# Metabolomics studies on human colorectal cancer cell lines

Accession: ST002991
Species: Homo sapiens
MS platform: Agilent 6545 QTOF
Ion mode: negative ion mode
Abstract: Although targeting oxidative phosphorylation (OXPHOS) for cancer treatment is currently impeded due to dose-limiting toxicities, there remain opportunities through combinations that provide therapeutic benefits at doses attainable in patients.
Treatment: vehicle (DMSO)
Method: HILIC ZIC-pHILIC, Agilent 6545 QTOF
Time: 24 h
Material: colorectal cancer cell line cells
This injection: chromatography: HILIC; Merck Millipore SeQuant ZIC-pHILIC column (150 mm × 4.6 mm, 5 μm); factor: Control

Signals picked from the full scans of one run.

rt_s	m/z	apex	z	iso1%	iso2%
125	342.024	1.7e4	-	-	-
125	477.731	1.6e4	-	-	-
125	483.735	1.2e4	3	71	-
125	342.047	1.0e4	-	-	-
125	234.988	9.7e3	-	-	-
126	435.086	2.3e5	1	23	5
126	234.004	1.7e5	1	15	2
126	234.023	9.7e4	-	-	-
126	329.092	7.8e4	1	21	-
126	190.014	7.4e4	1	14	-
126	373.082	7.1e4	1	21	-
126	416.088	7.1e4	-	-	-
126	434.100	6.3e4	-	-	-
126	326.031	5.1e4	1	16	-
126	616.065	4.8e4	-	-	-
126	389.076	4.8e4	1	27	-
126	433.066	4.6e4	-	-	-
126	146.025	4.6e4	1	14	-
126	799.132	4.2e4	1	51	15
126	190.031	4.0e4	1	12	-
126	329.113	3.9e4	1	21	-
126	817.144	3.4e4	1	48	15
126	391.094	3.0e4	1	25	-
126	708.094	3.0e4	2	48	-
126	634.075	2.8e4	-	-	-
126	433.090	2.3e4	-	-	-
126	146.040	2.2e4	1	10	-
126	389.098	2.2e4	-	-	-
126	608.104	2.0e4	2	53	-
126	508.063	2.0e4	2	51	-
126	138.020	1.9e4	-	-	-
126	347.104	1.9e4	-	-	-
126	617.084	1.8e4	-	-	-
126	517.069	1.8e4	-	-	-
126	407.089	1.7e4	-	-	-
126	717.602	1.7e4	-	-	-
126	233.020	1.7e4	-	-	-
126	726.105	1.6e4	2	45	-
126	451.079	1.6e4	-	-	-
126	372.099	1.6e4	-	-	-
126	599.154	1.4e4	-	-	-
126	716.606	1.4e4	-	-	-
126	426.083	1.4e4	2	43	-
126	164.035	1.3e4	-	-	-
126	1016.133	1.3e4	1	83	-
126	617.165	1.3e4	1	42	-
126	298.035	1.3e4	1	25	-
126	652.087	1.3e4	-	-	-
126	599.598	1.2e4	-	-	-
126	189.031	1.2e4	-	-	-
126	390.107	1.1e4	-	-	-
126	538.091	1.1e4	-	-	-
126	835.157	1.1e4	-	-	-
126	508.109	1.1e4	-	-	-
126	224.020	1.1e4	-	-	-
126	707.598	1.0e4	-	-	-
126	206.009	1.0e4	-	-	-
126	233.039	9.6e3	-	-	-
127	417.074	8.9e5	1	24	4
127	252.015	9.5e4	1	26	-
127	252.034	5.1e4	-	-	-
127	252.998	2.2e4	-	-	-
127	516.571	1.1e4	-	-	-
160	471.942	9.6e3	-	-	-
166	417.096	2.2e4	-	-	-
166	352.076	1.1e4	-	-	-
171	131.013	1.4e4	-	-	-
177	218.993	9.6e3	-	-	-
177	130.017	1.0e4	-	-	-
185	904.618	1.3e4	1	57	-
185	888.608	2.1e4	-	-	-
185	906.631	9.7e3	1	48	24
186	778.513	3.8e4	1	48	19
189	889.612	1.3e4	-	-	-
192	859.532	1.1e4	-	-	-
192	773.532	4.8e4	-	-	-
192	862.552	3.5e4	-	-	-
192	888.564	2.6e4	1	65	-
192	911.561	1.0e4	1	54	-
193	883.532	2.3e4	1	54	-
194	473.280	1.2e5	1	29	6
194	885.548	8.1e4	1	53	-
194	473.305	6.4e4	-	-	-
194	489.277	4.1e4	1	32	7
194	745.499	1.6e4	-	-	-
194	465.304	1.1e4	-	-	-
194	865.498	1.0e4	-	-	-
194	814.557	9.9e3	-	-	-
194	863.564	1.3e5	1	48	15
194	861.548	6.8e4	-	-	-
194	887.563	6.0e4	-	-	-
194	833.518	3.4e4	1	79	-
194	786.528	2.5e4	1	52	-
195	807.500	1.3e4	-	-	-
195	474.401	1.1e4	1	27	-
196	788.543	8.2e4	-	-	-
196	774.539	4.0e4	1	42	-
196	655.421	2.2e4	1	48	15
196	915.595	1.8e4	1	55	24
196	421.225	1.1e4	-	-	-
